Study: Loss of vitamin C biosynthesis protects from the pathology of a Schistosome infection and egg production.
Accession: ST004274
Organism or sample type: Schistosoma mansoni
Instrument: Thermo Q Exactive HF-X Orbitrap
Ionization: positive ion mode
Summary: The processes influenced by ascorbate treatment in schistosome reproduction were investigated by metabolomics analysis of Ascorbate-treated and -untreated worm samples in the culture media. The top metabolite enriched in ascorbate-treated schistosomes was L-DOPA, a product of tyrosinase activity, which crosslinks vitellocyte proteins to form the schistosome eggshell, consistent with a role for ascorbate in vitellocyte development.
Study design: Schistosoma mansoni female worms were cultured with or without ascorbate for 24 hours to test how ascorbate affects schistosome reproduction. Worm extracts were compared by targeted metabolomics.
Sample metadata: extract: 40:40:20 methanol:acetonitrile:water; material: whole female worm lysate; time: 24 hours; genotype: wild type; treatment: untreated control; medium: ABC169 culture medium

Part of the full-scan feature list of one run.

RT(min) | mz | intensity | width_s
8.17 | 102.055 | 6.5e6 | 7
8.21 | 308.091 | 1.4e8 | 11
8.21 | 84.044 | 3.9e7 | 3
8.21 | 330.072 | 1.7e7 | 10
8.23 | 148.060 | 2.3e8 | 8
8.23 | 130.050 | 4.1e7 | 8
8.23 | 102.055 | 1.1e7 | 6
8.23 | 90.091 | 4.2e6 | 6
8.25 | 346.046 | 9.0e6 | 8
8.26 | 365.104 | 3.0e6 | 16
8.30 | 118.086 | 2.1e7 | 7
8.30 | 90.091 | 1.1e7 | 5
8.36 | 90.091 | 1.3e7 | 8
8.38 | 134.045 | 1.5e7 | 7
8.42 | 399.144 | 2.3e7 | 24
8.42 | 489.113 | 6.6e6 | 10
8.42 | 250.093 | 2.9e6 | 23
8.44 | 104.107 | 4.1e6 | 14
8.46 | 116.071 | 1.6e7 | 9
8.47 | 156.077 | 3.1e7 | 21
8.51 | 241.031 | 7.9e6 | 10
8.55 | 118.086 | 1.9e7 | 5
8.57 | 219.097 | 2.9e6 | 8
8.59 | 122.081 | 8.4e6 | 45
8.59 | 234.077 | 8.2e6 | 14
8.59 | 90.091 | 7.8e6 | 9
8.59 | 250.050 | 6.8e6 | 15
8.59 | 83.060 | 4.8e6 | 25
8.61 | 110.071 | 1.5e7 | 10
8.63 | 203.052 | 1.8e7 | 9
8.65 | 156.077 | 6.4e7 | 16
8.65 | 244.078 | 4.4e6 | 9
8.65 | 219.026 | 3.6e6 | 9
8.66 | 110.071 | 1.5e7 | 8
8.66 | 262.139 | 4.0e6 | 8
8.66 | 235.092 | 3.1e6 | 9
8.70 | 276.118 | 6.7e6 | 7
8.74 | 338.111 | 5.2e6 | 9
8.76 | 90.055 | 9.7e6 | 14
8.76 | 119.089 | 3.9e6 | 5
8.76 | 258.109 | 3.4e6 | 5
8.76 | 239.105 | 3.1e6 | 5
8.78 | 156.077 | 4.0e7 | 8
8.80 | 116.070 | 1.5e7 | 6
8.80 | 560.077 | 5.0e6 | 11
8.85 | 335.073 | 2.8e6 | 10
8.89 | 116.071 | 1.9e7 | 15
9.05 | 204.086 | 3.0e6 | 11
9.10 | 293.097 | 7.5e6 | 16
9.12 | 90.055 | 7.0e6 | 8
9.16 | 428.036 | 7.1e7 | 11
9.18 | 450.017 | 2.9e6 | 15
9.22 | 118.086 | 2.2e7 | 6
9.29 | 118.086 | 1.8e7 | 9
9.29 | 122.081 | 6.7e6 | 7
9.29 | 83.060 | 4.8e6 | 31
9.33 | 110.071 | 6.7e6 | 8
9.35 | 116.071 | 1.2e7 | 9
9.35 | 95.060 | 3.8e6 | 16
9.37 | 122.081 | 8.3e6 | 8
9.37 | 83.060 | 4.5e6 | 14
9.41 | 90.055 | 6.2e6 | 6
9.47 | 110.071 | 8.4e6 | 8
9.64 | 364.064 | 4.8e6 | 10
9.66 | 116.071 | 9.5e6 | 6
9.73 | 156.077 | 3.8e7 | 37
9.73 | 110.071 | 9.5e6 | 18
9.73 | 122.081 | 7.7e6 | 25
9.83 | 118.086 | 1.6e7 | 7
9.87 | 118.086 | 2.0e7 | 13
9.89 | 83.060 | 3.9e6 | 10
9.91 | 118.086 | 2.2e7 | 6
9.91 | 116.070 | 1.1e7 | 15
9.91 | 90.055 | 4.2e6 | 5
9.98 | 508.002 | 7.3e7 | 14
9.98 | 529.972 | 1.8e7 | 11
9.98 | 570.997 | 5.0e6 | 11
9.98 | 181.028 | 4.2e6 | 13
10.00 | 212.095 | 5.8e7 | 21
10.00 | 165.051 | 4.2e6 | 14
10.00 | 90.055 | 4.0e6 | 9
10.04 | 83.060 | 3.8e6 | 9
10.08 | 110.071 | 7.0e6 | 9
10.12 | 118.086 | 5.4e7 | 5
10.12 | 116.070 | 1.4e7 | 21
10.12 | 122.081 | 6.9e6 | 6
10.13 | 123.055 | 6.1e6 | 102
10.21 | 95.060 | 5.2e6 | 25
10.23 | 156.077 | 3.6e7 | 16
10.23 | 110.071 | 9.0e6 | 12
10.23 | 122.081 | 7.8e6 | 14
10.50 | 293.097 | 5.4e6 | 14
10.50 | 83.060 | 4.0e6 | 7
10.52 | 118.086 | 2.2e7 | 14
10.52 | 90.055 | 3.2e6 | 20
10.58 | 203.150 | 9.3e6 | 15
10.58 | 110.071 | 7.0e6 | 5
10.69 | 156.077 | 3.4e7 | 12
10.69 | 110.071 | 8.3e6 | 9
10.71 | 254.161 | 1.2e7 | 28
10.71 | 116.070 | 8.2e6 | 17
10.71 | 95.060 | 4.7e6 | 22
10.71 | 83.060 | 3.8e6 | 77
10.71 | 88.076 | 2.8e6 | 188
10.77 | 156.077 | 2.6e7 | 58
10.79 | 444.030 | 8.8e6 | 10
10.86 | 189.159 | 1.0e7 | 14
10.88 | 118.086 | 3.9e7 | 16
10.92 | 133.097 | 8.0e6 | 5
10.92 | 122.081 | 7.8e6 | 29
10.94 | 118.086 | 2.4e7 | 11
10.94 | 116.070 | 1.3e7 | 9
10.98 | 116.070 | 1.7e7 | 8
11.04 | 116.070 | 2.1e7 | 6
11.04 | 133.097 | 1.9e7 | 7
11.09 | 116.071 | 1.7e7 | 7
11.11 | 118.086 | 1.5e7 | 7
11.17 | 133.097 | 1.1e7 | 10
11.36 | 118.086 | 1.8e7 | 20
11.53 | 122.081 | 7.5e6 | 30
11.55 | 523.997 | 9.5e6 | 10
11.65 | 118.086 | 1.9e7 | 14
11.82 | 123.055 | 4.0e6 | 162
11.90 | 116.070 | 6.4e6 | 31
11.90 | 83.060 | 3.3e6 | 75
11.94 | 118.086 | 3.2e7 | 7
11.94 | 122.081 | 7.0e6 | 17
11.96 | 147.113 | 1.1e7 | 3
11.96 | 84.081 | 2.9e6 | 3
12.00 | 130.086 | 1.1e7 | 5
12.05 | 156.076 | 2.6e7 | 21
12.09 | 130.086 | 5.7e7 | 9
12.11 | 84.081 | 4.3e7 | 10
12.11 | 212.095 | 3.7e7 | 26
12.13 | 147.113 | 1.6e8 | 8
12.13 | 84.081 | 4.2e7 | 8
12.19 | 130.086 | 5.2e7 | 10
12.21 | 84.081 | 3.9e7 | 6
12.26 | 147.113 | 1.1e8 | 9
12.28 | 175.119 | 1.3e7 | 3
12.30 | 130.086 | 3.2e7 | 8
12.32 | 84.081 | 2.0e7 | 9
12.34 | 175.119 | 7.2e7 | 5
12.42 | 118.086 | 2.1e7 | 29
12.59 | 175.119 | 2.9e8 | 25
12.59 | 116.070 | 8.4e6 | 19
12.59 | 95.060 | 5.2e6 | 79
12.59 | 386.205 | 3.1e6 | 16
12.66 | 116.070 | 8.1e6 | 7
12.85 | 116.070 | 6.8e6 | 36
12.85 | 95.060 | 5.6e6 | 38
12.95 | 118.086 | 1.8e7 | 9
13.05 | 118.086 | 1.8e7 | 10
13.07 | 122.081 | 7.0e6 | 29
13.22 | 156.077 | 1.1e7 | 10
13.28 | 156.077 | 1.4e7 | 20
13.30 | 122.081 | 7.9e6 | 10
13.34 | 118.086 | 1.7e7 | 5
13.35 | 95.060 | 6.0e6 | 5
13.37 | 118.086 | 1.4e7 | 3
13.43 | 118.086 | 1.6e7 | 5
13.43 | 186.034 | 5.8e6 | 53
13.43 | 95.060 | 5.7e6 | 6
13.43 | 116.070 | 5.4e6 | 12
13.45 | 122.081 | 8.0e6 | 9
13.51 | 118.086 | 1.7e7 | 8
13.53 | 122.081 | 8.5e6 | 7
13.55 | 116.071 | 4.8e6 | 9
13.57 | 95.060 | 5.4e6 | 7
13.59 | 156.077 | 1.2e7 | 12
13.59 | 175.119 | 8.7e6 | 20
13.68 | 110.071 | 3.4e6 | 95
13.74 | 122.081 | 9.0e6 | 15
13.84 | 122.081 | 9.3e6 | 10
13.84 | 95.060 | 6.5e6 | 8
13.84 | 186.034 | 5.8e6 | 23
13.84 | 88.076 | 3.1e6 | 17
13.93 | 156.077 | 1.0e7 | 6
13.97 | 95.060 | 6.5e6 | 6
13.99 | 88.076 | 3.2e6 | 34
14.13 | 95.060 | 5.7e6 | 8
14.16 | 118.086 | 2.2e7 | 9
14.16 | 95.060 | 7.7e6 | 20
14.16 | 112.087 | 4.5e6 | 24
14.18 | 122.081 | 1.0e7 | 7
14.20 | 118.086 | 1.9e7 | 21
14.20 | 186.034 | 6.8e6 | 32
14.22 | 122.081 | 1.2e7 | 14
14.34 | 122.081 | 9.5e6 | 10
14.34 | 116.070 | 4.5e6 | 24
